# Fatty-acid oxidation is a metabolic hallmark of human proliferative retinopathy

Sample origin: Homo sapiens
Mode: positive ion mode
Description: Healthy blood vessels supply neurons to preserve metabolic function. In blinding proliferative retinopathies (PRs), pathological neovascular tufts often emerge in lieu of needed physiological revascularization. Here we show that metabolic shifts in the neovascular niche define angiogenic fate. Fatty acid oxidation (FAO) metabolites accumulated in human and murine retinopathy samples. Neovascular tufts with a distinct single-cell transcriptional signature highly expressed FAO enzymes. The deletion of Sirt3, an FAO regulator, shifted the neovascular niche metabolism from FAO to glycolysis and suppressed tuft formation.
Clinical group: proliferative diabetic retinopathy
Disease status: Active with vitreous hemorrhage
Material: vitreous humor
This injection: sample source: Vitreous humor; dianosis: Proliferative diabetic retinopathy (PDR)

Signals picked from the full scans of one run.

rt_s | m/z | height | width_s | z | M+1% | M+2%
124 | 133.101 | 7.3e5 | 3 | - | - | -
124 | 330.045 | 7.3e5 | 2 | - | - | -
124 | 99.080 | 7.2e5 | 11 | - | - | -
124 | 181.086 | 6.7e5 | 4 | - | - | -
124 | 496.421 | 6.4e5 | 3 | - | - | -
124 | 319.129 | 6.3e5 | 5 | 1 | 21 | -
124 | 81.070 | 6.3e5 | 3 | - | - | -
124 | 512.416 | 6.3e5 | 3 | - | - | -
124 | 147.117 | 6.2e5 | 3 | - | - | -
124 | 584.473 | 6.1e5 | 3 | 1 | 50 | -
124 | 89.060 | 5.9e5 | 4 | - | - | -
124 | 452.394 | 5.8e5 | 2 | - | - | -
124 | 229.180 | 5.7e5 | 3 | - | - | -
124 | 438.379 | 5.5e5 | 3 | - | - | -
124 | 185.081 | 5.4e5 | 6 | - | - | -
124 | 468.389 | 5.3e5 | 4 | - | - | -
124 | 149.132 | 5.2e5 | 3 | - | - | -
124 | 129.091 | 5.1e5 | 3 | - | - | -
124 | 183.138 | 5.0e5 | 3 | - | - | -
124 | 268.227 | 4.8e5 | 2 | - | - | -
124 | 230.175 | 4.7e5 | 3 | - | - | -
124 | 272.222 | 4.7e5 | 4 | - | - | -
124 | 240.196 | 4.7e5 | 2 | - | - | -
124 | 210.185 | 4.6e5 | 3 | - | - | -
124 | 251.164 | 4.6e5 | 5 | - | - | -
124 | 227.212 | 4.5e5 | 2 | - | - | -
124 | 165.127 | 4.5e5 | 3 | - | - | -
124 | 218.154 | 4.4e5 | 2 | - | - | -
124 | 241.143 | 4.4e5 | 4 | - | - | -
124 | 253.162 | 4.2e5 | 3 | - | - | -
124 | 239.200 | 4.1e5 | 3 | - | - | -
124 | 83.085 | 4.1e5 | 3 | - | - | -
124 | 161.132 | 4.1e5 | 3 | - | - | -
124 | 155.047 | 4.0e5 | 2 | - | - | -
124 | 259.202 | 3.9e5 | 3 | - | - | -
124 | 151.148 | 3.9e5 | 3 | - | - | -
124 | 197.154 | 3.9e5 | 4 | - | - | -
124 | 85.065 | 3.8e5 | 4 | - | - | -
124 | 301.089 | 3.7e5 | 2 | - | - | -
124 | 258.206 | 3.7e5 | 3 | - | - | -
124 | 242.175 | 3.4e5 | 4 | - | - | -
124 | 137.060 | 3.4e5 | 4 | - | - | -
124 | 296.258 | 3.4e5 | 2 | - | - | -
124 | 247.108 | 3.2e5 | 2 | - | - | -
124 | 83.049 | 3.2e5 | 4 | - | - | -
124 | 186.149 | 3.2e5 | 2 | - | - | -
124 | 350.217 | 3.1e5 | 3 | - | - | -
124 | 221.190 | 3.1e5 | 2 | - | - | -
124 | 249.148 | 3.0e5 | 4 | - | - | -
124 | 143.107 | 2.9e5 | 5 | - | - | -
124 | 184.170 | 2.4e5 | 3 | - | - | -
124 | 180.102 | 2.3e5 | 3 | - | - | -
124 | 130.086 | 2.2e5 | 4 | - | - | -
124 | 203.179 | 2.2e5 | 3 | - | - | -
124 | 232.191 | 2.1e5 | 2 | - | - | -
124 | 229.193 | 2.1e5 | 2 | - | - | -
124 | 287.087 | 2.0e5 | 3 | - | - | -
124 | 144.138 | 1.8e5 | 2 | - | - | -
124 | 433.331 | 1.8e5 | 2 | - | - | -
124 | 116.107 | 1.8e5 | 4 | - | - | -
124 | 217.122 | 1.8e5 | 3 | - | - | -
124 | 337.164 | 1.8e5 | 4 | - | - | -
124 | 240.159 | 1.7e5 | 2 | - | - | -
124 | 142.025 | 1.6e5 | 3 | - | - | -
124 | 263.164 | 1.5e5 | 3 | - | - | -
124 | 233.117 | 1.5e5 | 4 | - | - | -
124 | 203.143 | 1.4e5 | 6 | - | - | -
124 | 267.195 | 1.4e5 | 5 | - | - | -
124 | 192.050 | 1.3e6 | 4 | - | - | -
124 | 174.040 | 1.1e6 | 4 | - | - | -
124 | 570.458 | 8.8e5 | 3 | 1 | 37 | -
124 | 185.030 | 6.9e5 | 3 | - | - | -
124 | 107.027 | 4.7e5 | 3 | - | - | -
124 | 556.442 | 3.8e5 | 3 | - | - | -
124 | 210.060 | 3.7e5 | 3 | - | - | -
124 | 76.039 | 3.7e5 | 4 | - | - | -
124 | 628.499 | 3.2e5 | 3 | - | - | -
124 | 216.159 | 2.3e5 | 4 | - | - | -
124 | 214.084 | 2.1e5 | 4 | - | - | -
124 | 203.091 | 2.0e5 | 8 | - | - | -
124 | 600.468 | 1.8e5 | 3 | - | - | -
124 | 215.089 | 1.7e5 | 4 | - | - | -
124 | 147.080 | 1.3e5 | 7 | - | - | -
125 | 384.082 | 6.2e5 | 3 | - | - | -
125 | 614.484 | 4.2e5 | 4 | - | - | -
125 | 550.628 | 3.6e5 | 4 | - | - | -
125 | 283.175 | 2.6e5 | 14 | - | - | -
125 | 156.029 | 2.1e5 | 5 | - | - | -
125 | 172.097 | 2.1e5 | 11 | - | - | -
125 | 658.510 | 1.7e5 | 5 | - | - | -
125 | 288.038 | 1.7e5 | 4 | - | - | -
125 | 319.073 | 1.7e5 | 3 | - | - | -
125 | 130.159 | 2.2e5 | 8 | - | - | -
125 | 130.050 | 1.8e5 | 4 | - | - | -
125 | 72.081 | 1.6e5 | 7 | - | - | -
125 | 197.056 | 1.3e5 | 6 | - | - | -
125 | 132.110 | 1.1e5 | 7 | - | - | -
125 | 165.076 | 1.1e5 | 6 | - | - | -
125 | 77.039 | 1.0e5 | 4 | - | - | -
126 | 206.066 | 1.2e6 | 7 | - | - | -
126 | 368.087 | 4.4e5 | 6 | - | - | -
126 | 262.180 | 2.9e5 | 6 | - | - | -
126 | 181.053 | 1.6e5 | 15 | - | - | -
126 | 208.162 | 3.7e5 | 12 | - | - | -
126 | 215.089 | 1.6e5 | 4 | - | - | -
127 | 146.045 | 3.4e5 | 6 | - | - | -
127 | 246.908 | 1.3e5 | 7 | - | - | -
127 | 229.881 | 1.3e5 | 7 | - | - | -
127 | 224.076 | 1.2e5 | 6 | - | - | -
127 | 82.945 | 9.8e4 | 6 | - | - | -
128 | 229.082 | 5.0e5 | 7 | - | - | -
128 | 188.055 | 4.3e5 | 7 | - | - | -
128 | 141.041 | 4.2e5 | 7 | - | - | -
128 | 300.202 | 1.6e5 | 14 | - | - | -
128 | 230.140 | 4.3e5 | 9 | 1 | 11 | -
128 | 141.110 | 3.1e5 | 8 | - | - | -
128 | 250.056 | 2.7e5 | 8 | - | - | -
128 | 144.102 | 2.5e5 | 7 | - | - | -
128 | 184.047 | 1.9e5 | 14 | - | - | -
128 | 347.954 | 1.5e5 | 10 | - | - | -
128 | 104.107 | 1.4e5 | 6 | - | - | -
129 | 188.067 | 7.5e5 | 9 | 1 | 7 | -
129 | 231.072 | 5.3e5 | 9 | 1 | 7 | -
129 | 80.948 | 3.0e5 | 8 | - | - | -
129 | 179.040 | 1.4e5 | 6 | - | - | -
129 | 444.057 | 1.4e5 | 7 | - | - | -
129 | 131.107 | 1.4e6 | 10 | - | - | -
129 | 338.050 | 3.4e5 | 8 | - | - | -
129 | 340.047 | 2.8e5 | 8 | - | - | -
129 | 446.054 | 1.8e5 | 7 | - | - | -
129 | 336.053 | 1.8e5 | 7 | - | - | -
129 | 177.043 | 1.3e5 | 6 | - | - | -
129 | 448.051 | 1.2e5 | 5 | - | - | -
129 | 332.331 | 1.0e5 | 6 | - | - | -
130 | 232.027 | 1.2e5 | 6 | - | - | -
130 | 342.044 | 1.2e5 | 7 | - | - | -
130 | 461.273 | 1.1e5 | 7 | - | - | -
130 | 74.096 | 1.3e6 | 44 | 1 | 4 | -
130 | 164.084 | 1.0e5 | 14 | - | - | -
131 | 123.092 | 7.2e5 | 152 | - | - | -
132 | 259.189 | 9.7e4 | 12 | - | - | -
132 | 307.096 | 1.6e5 | 10 | 1 | 25 | -
135 | 171.101 | 1.0e5 | 9 | - | - | -
136 | 185.117 | 1.0e5 | 12 | - | - | -
139 | 366.067 | 3.8e5 | 4 | 1 | 11 | -
139 | 384.077 | 2.9e5 | 4 | 1 | 13 | -
140 | 264.144 | 2.5e5 | 10 | 1 | 14 | -
140 | 247.118 | 1.1e5 | 9 | - | - | -
143 | 170.096 | 1.4e5 | 135 | - | - | -
143 | 85.076 | 8.6e5 | 2 | - | - | -
143 | 110.071 | 3.5e5 | 5 | - | - | -
143 | 81.045 | 2.7e5 | 3 | - | - | -
143 | 113.071 | 2.3e5 | 3 | - | - | -
143 | 453.167 | 1.5e5 | 17 | - | - | -
143 | 112.087 | 1.4e5 | 3 | - | - | -
143 | 140.082 | 1.4e5 | 4 | - | - | -
143 | 126.103 | 1.3e5 | 5 | - | - | -
143 | 163.098 | 1.2e5 | 4 | - | - | -
143 | 76.039 | 1.2e5 | 2 | - | - | -
143 | 97.076 | 1.0e5 | 3 | - | - | -
143 | 101.071 | 9.8e4 | 7 | - | - | -
143 | 531.408 | 9.6e4 | 99 | 1 | 40 | -
143 | 126.066 | 9.5e4 | 4 | - | - | -
143 | 99.055 | 9.4e4 | 4 | - | - | -
144 | 122.071 | 1.3e5 | 13 | - | - | -
144 | 214.085 | 9.9e4 | 8 | - | - | -
145 | 120.044 | 2.1e5 | 5 | - | - | -
145 | 338.342 | 8.8e5 | 5 | 1 | 24 | -
145 | 195.076 | 1.4e5 | 6 | - | - | -
145 | 363.217 | 1.2e5 | 7 | - | - | -
146 | 158.154 | 1.0e6 | 5 | 1 | 8 | -
146 | 111.020 | 2.3e5 | 8 | - | - | -
146 | 205.043 | 1.7e5 | 32 | - | - | -
146 | 481.279 | 1.2e5 | 3 | - | - | -
146 | 599.250 | 1.1e5 | 5 | - | - | -
146 | 200.201 | 1.1e6 | 2 | 1 | 11 | -
146 | 473.281 | 5.1e5 | 3 | 1 | 32 | -
146 | 363.310 | 1.7e5 | 3 | - | - | -
146 | 380.337 | 1.6e5 | 3 | - | - | -
146 | 155.047 | 1.3e5 | 3 | - | - | -
146 | 231.122 | 9.7e4 | 3 | - | - | -
146 | 186.185 | 9.6e4 | 4 | - | - | -
147 | 185.030 | 1.2e6 | 4 | - | - | -
147 | 447.310 | 1.2e6 | 2 | 1 | 29 | -
147 | 109.101 | 1.2e6 | 3 | - | - | -
147 | 123.080 | 1.0e6 | 4 | 1 | 8 | -
147 | 357.279 | 7.6e5 | 2 | 1 | 26 | -
147 | 95.085 | 7.5e5 | 3 | - | - | -
147 | 254.211 | 7.5e5 | 2 | - | - | -
147 | 172.169 | 6.3e5 | 2 | - | - | -
147 | 242.211 | 6.2e5 | 3 | - | - | -
147 | 273.254 | 6.1e5 | 3 | - | - | -
147 | 229.180 | 6.1e5 | 2 | - | - | -
147 | 354.337 | 5.4e5 | 3 | 1 | 28 | -
147 | 336.326 | 5.3e5 | 3 | 1 | 20 | -
147 | 475.297 | 5.1e5 | 2 | 1 | 23 | -
147 | 183.078 | 5.1e5 | 3 | - | - | -
147 | 233.190 | 4.5e5 | 2 | - | - | -
147 | 243.123 | 4.4e5 | 7 | - | - | -
147 | 151.148 | 4.3e5 | 2 | - | - | -
147 | 111.080 | 4.0e5 | 4 | - | - | -
147 | 121.101 | 3.9e5 | 4 | - | - | -
147 | 129.091 | 3.9e5 | 3 | - | - | -
147 | 250.178 | 3.7e5 | 3 | - | - | -
147 | 397.310 | 3.5e5 | 3 | 1 | 29 | -
147 | 81.070 | 3.5e5 | 3 | - | - | -
147 | 133.101 | 3.4e5 | 3 | - | - | -
147 | 135.117 | 3.1e5 | 3 | - | - | -
147 | 240.196 | 3.0e5 | 2 | - | - | -
147 | 272.222 | 2.9e5 | 3 | - | - | -
147 | 239.200 | 2.9e5 | 2 | - | - | -
147 | 426.358 | 2.7e5 | 2 | - | - | -
147 | 151.112 | 2.7e5 | 5 | - | - | -
147 | 123.117 | 2.7e5 | 5 | - | - | -
147 | 258.206 | 2.6e5 | 3 | - | - | -
147 | 97.101 | 2.6e5 | 3 | - | - | -
147 | 229.193 | 2.4e5 | 3 | - | - | -
147 | 149.132 | 2.4e5 | 3 | - | - | -
147 | 352.321 | 2.3e5 | 3 | - | - | -
147 | 165.164 | 2.3e5 | 2 | - | - | -
147 | 83.085 | 2.2e5 | 3 | - | - | -
147 | 298.274 | 2.2e5 | 3 | - | - | -
147 | 280.263 | 2.0e5 | 3 | - | - | -
147 | 266.152 | 1.8e5 | 2 | - | - | -
147 | 232.190 | 1.8e5 | 2 | - | - | -
147 | 268.227 | 1.8e5 | 3 | - | - | -
147 | 221.190 | 1.8e5 | 2 | - | - | -
147 | 127.075 | 1.7e5 | 9 | - | - | -
147 | 203.179 | 1.6e5 | 2 | - | - | -
147 | 171.102 | 1.5e5 | 25 | - | - | -
147 | 111.117 | 1.5e5 | 3 | - | - | -
147 | 315.134 | 1.5e5 | 3 | - | - | -
147 | 458.347 | 1.5e5 | 2 | - | - | -
147 | 261.133 | 1.4e5 | 5 | - | - | -
147 | 317.113 | 1.3e5 | 3 | - | - | -
147 | 253.143 | 1.3e5 | 4 | - | - | -
147 | 93.070 | 1.2e5 | 4 | - | - | -
147 | 207.102 | 1.1e5 | 4 | - | - | -
147 | 184.170 | 1.1e5 | 5 | - | - | -
147 | 183.174 | 1.1e5 | 2 | - | - | -
147 | 207.138 | 1.1e5 | 7 | - | - | -
147 | 296.258 | 1.0e5 | 2 | - | - | -
147 | 105.070 | 9.8e4 | 5 | - | - | -
147 | 214.180 | 1.2e6 | 3 | 1 | 12 | -
147 | 372.347 | 1.1e6 | 3 | 1 | 23 | -
147 | 299.139 | 5.4e5 | 3 | 1 | 15 | -
147 | 223.988 | 5.0e5 | 57 | - | - | -
147 | 208.170 | 5.0e5 | 3 | - | - | -
147 | 115.075 | 4.4e5 | 7 | - | - | -
147 | 137.096 | 4.2e5 | 4 | - | - | -
147 | 97.065 | 3.9e5 | 5 | - | - | -
147 | 206.066 | 3.8e5 | 4 | - | - | -
147 | 144.138 | 3.5e5 | 3 | - | - | -
147 | 139.075 | 2.8e5 | 12 | - | - | -
147 | 180.175 | 2.8e5 | 3 | - | - | -
147 | 147.117 | 2.7e5 | 4 | - | - | -
147 | 445.295 | 2.6e5 | 3 | - | - | -
147 | 438.379 | 2.3e5 | 4 | - | - | -
147 | 197.154 | 2.2e5 | 3 | - | - | -
147 | 163.148 | 2.1e5 | 2 | - | - | -
147 | 227.164 | 2.0e5 | 4 | - | - | -
147 | 229.082 | 1.9e5 | 3 | - | - | -
147 | 225.112 | 1.8e5 | 12 | - | - | -
147 | 169.122 | 1.8e5 | 9 | - | - | -
147 | 127.112 | 1.7e5 | 3 | - | - | -
147 | 179.143 | 1.7e5 | 3 | - | - | -
147 | 245.175 | 1.7e5 | 2 | - | - | -
147 | 536.165 | 1.6e5 | 139 | 1 | 38 | -
147 | 203.091 | 1.6e5 | 7 | - | - | -
147 | 289.249 | 1.6e5 | 2 | - | - | -
147 | 250.056 | 1.5e5 | 4 | - | - | -
147 | 161.132 | 1.5e5 | 3 | - | - | -
147 | 300.290 | 1.5e5 | 2 | - | - | -
147 | 212.092 | 1.4e5 | 3 | - | - | -
147 | 267.159 | 1.3e5 | 5 | - | - | -
147 | 182.962 | 1.2e5 | 46 | - | - | -
147 | 210.185 | 1.1e5 | 2 | - | - | -
147 | 191.143 | 1.1e5 | 9 | - | - | -
147 | 181.159 | 1.0e5 | 3 | - | - | -
147 | 237.148 | 9.7e4 | 7 | - | - | -
147 | 194.154 | 9.6e4 | 6 | - | - | -
148 | 188.067 | 7.6e5 | 4 | - | - | -
148 | 231.072 | 5.8e5 | 3 | - | - | -
148 | 156.040 | 4.7e5 | 4 | - | - | -
148 | 183.138 | 3.8e5 | 3 | - | - | -
148 | 165.127 | 2.2e5 | 4 | - | - | -
148 | 466.410 | 2.1e5 | 3 | - | - | -
148 | 85.065 | 2.1e5 | 6 | - | - | -
148 | 330.158 | 1.7e5 | 4 | - | - | -
148 | 188.055 | 1.6e5 | 4 | - | - | -
148 | 116.107 | 1.6e5 | 6 | - | - | -
148 | 272.258 | 1.1e5 | 2 | - | - | -
148 | 146.045 | 1.1e5 | 4 | - | - | -
148 | 225.148 | 9.8e4 | 9 | - | - | -
148 | 137.132 | 9.6e4 | 6 | - | - | -
148 | 475.172 | 2.1e5 | 4 | - | - | -
148 | 474.164 | 1.5e5 | 4 | - | - | -
148 | 394.098 | 9.8e4 | 6 | - | - | -
148 | 191.128 | 9.6e4 | 4 | - | - | -
149 | 117.091 | 5.3e5 | 6 | - | - | -
149 | 218.154 | 4.9e5 | 3 | 1 | 15 | -
149 | 230.175 | 4.5e5 | 3 | 1 | 16 | -
149 | 85.076 | 4.4e5 | 3 | - | - | -
149 | 229.141 | 4.2e5 | 5 | 1 | 8 | -
149 | 224.186 | 3.0e5 | 5 | - | - | -
149 | 452.394 | 2.0e5 | 7 | - | - | -
149 | 252.217 | 1.8e5 | 5 | - | - | -
149 | 146.060 | 1.1e5 | 4 | - | - | -
149 | 149.117 | 1.0e5 | 5 | - | - | -
149 | 189.148 | 2.3e5 | 5 | - | - | -
149 | 139.042 | 1.1e5 | 4 | - | - | -
149 | 245.115 | 9.6e4 | 5 | - | - | -
150 | 385.080 | 1.5e5 | 9 | - | - | -
150 | 389.033 | 1.1e5 | 14 | - | - | -
151 | 172.097 | 5.7e5 | 5 | 1 | 9 | -
151 | 174.051 | 4.3e5 | 7 | - | - | -
151 | 232.064 | 3.1e5 | 4 | - | - | -
151 | 217.057 | 1.6e5 | 8 | - | - | -
151 | 223.115 | 1.5e5 | 5 | - | - | -
151 | 175.133 | 1.4e5 | 6 | - | - | -
151 | 244.227 | 1.3e5 | 3 | - | - | -
151 | 198.149 | 9.2e5 | 5 | 1 | 10 | -
151 | 155.070 | 3.4e5 | 9 | - | - | -
151 | 216.159 | 1.7e5 | 5 | - | - | -
152 | 384.077 | 1.2e6 | 8 | - | - | -
152 | 174.040 | 3.9e5 | 15 | - | - | -
152 | 330.045 | 1.8e5 | 10 | - | - | -
152 | 156.102 | 1.4e5 | 10 | - | - | -
152 | 160.097 | 1.4e5 | 6 | - | - | -
152 | 348.056 | 2.8e5 | 11 | - | - | -
152 | 210.061 | 2.1e5 | 16 | - | - | -
152 | 540.083 | 1.1e5 | 6 | - | - | -
153 | 242.175 | 1.9e5 | 5 | - | - | -
153 | 383.093 | 1.8e5 | 12 | - | - | -
153 | 424.363 | 1.2e5 | 10 | - | - | -
154 | 192.050 | 5.3e5 | 16 | 1 | 9 | -
154 | 204.138 | 1.1e5 | 5 | - | - | -
154 | 220.133 | 9.4e4 | 6 | - | - | -
154 | 102.091 | 3.6e5 | 7 | - | - | -
155 | 155.107 | 1.4e6 | 9 | 1 | 8 | -
155 | 173.117 | 1.5e5 | 9 | - | - | -
156 | 181.053 | 5.7e5 | 10 | - | - | -
157 | 85.076 | 9.5e5 | 4 | - | - | -
157 | 163.042 | 2.1e5 | 9 | - | - | -
157 | 142.044 | 1.8e5 | 32 | - | - | -
157 | 110.071 | 1.7e5 | 4 | - | - | -
158 | 159.030 | 1.4e5 | 3 | - | - | -
158 | 413.305 | 1.1e5 | 9 | 1 | 32 | -
158 | 388.049 | 1.0e5 | 13 | - | - | -
158 | 368.082 | 8.7e5 | 8 | 1 | 12 | -
158 | 232.118 | 1.1e5 | 12 | - | - | -
158 | 433.331 | 1.1e5 | 8 | 1 | 38 | -
159 | 123.080 | 3.1e5 | 6 | - | - | -
159 | 351.056 | 1.7e5 | 8 | - | - | -
159 | 373.038 | 1.6e5 | 6 | - | - | -
159 | 89.071 | 1.1e5 | 44 | - | - | -
159 | 410.038 | 9.3e4 | 9 | - | - | -
160 | 180.065 | 6.6e5 | 10 | - | - | -
160 | 95.013 | 4.0e5 | 10 | - | - | -
160 | 167.020 | 3.1e5 | 39 | - | - | -
160 | 186.149 | 2.0e5 | 17 | - | - | -
160 | 214.084 | 9.6e4 | 29 | - | - | -
161 | 177.039 | 1.6e6 | 10 | 1 | 6 | -
161 | 302.102 | 1.1e6 | 15 | - | - | -
161 | 141.018 | 1.0e6 | 10 | 1 | 5 | -
161 | 105.033 | 7.5e5 | 10 | 1 | 8 | -
161 | 237.006 | 3.7e5 | 8 | - | - | -
161 | 129.018 | 2.9e5 | 9 | - | - | -
161 | 302.122 | 2.1e5 | 17 | - | - | -
161 | 216.196 | 1.7e5 | 8 | - | - | -
161 | 255.017 | 1.6e5 | 8 | - | - | -
161 | 113.023 | 1.0e5 | 10 | - | - | -
162 | 319.129 | 4.3e5 | 20 | - | - | -
162 | 206.051 | 1.2e5 | 21 | - | - | -
162 | 173.165 | 1.0e5 | 5 | - | - | -
163 | 121.028 | 4.3e5 | 12 | - | - | -
163 | 111.044 | 2.7e5 | 19 | - | - | -
163 | 303.106 | 1.7e5 | 15 | - | - | -
163 | 85.028 | 1.1e5 | 19 | - | - | -
163 | 170.118 | 1.2e6 | 10 | 1 | 9 | -
163 | 301.118 | 1.2e6 | 21 | - | - | -
163 | 135.080 | 6.1e5 | 16 | 1 | 10 | -
163 | 123.080 | 3.1e5 | 8 | - | - | -
163 | 259.189 | 1.2e5 | 27 | - | - | -
164 | 149.027 | 7.7e5 | 6 | - | - | -
164 | 273.168 | 7.3e5 | 9 | 1 | 12 | -
164 | 196.060 | 2.1e5 | 11 | - | - | -
164 | 199.168 | 2.0e5 | 8 | - | - | -
164 | 245.174 | 1.8e5 | 10 | - | - | -
164 | 135.044 | 1.1e5 | 14 | - | - | -
164 | 188.128 | 1.7e5 | 11 | - | - | -
164 | 447.311 | 1.2e5 | 5 | 1 | 30 | -
165 | 206.102 | 2.7e5 | 14 | - | - | -
165 | 142.123 | 2.4e5 | 22 | - | - | -
165 | 299.149 | 1.9e5 | 13 | - | - | -
165 | 242.126 | 1.9e5 | 9 | - | - | -
165 | 197.081 | 1.3e5 | 24 | - | - | -
165 | 223.054 | 1.3e5 | 24 | - | - | -
165 | 152.107 | 9.7e4 | 10 | - | - | -
165 | 124.112 | 9.4e4 | 9 | - | - | -
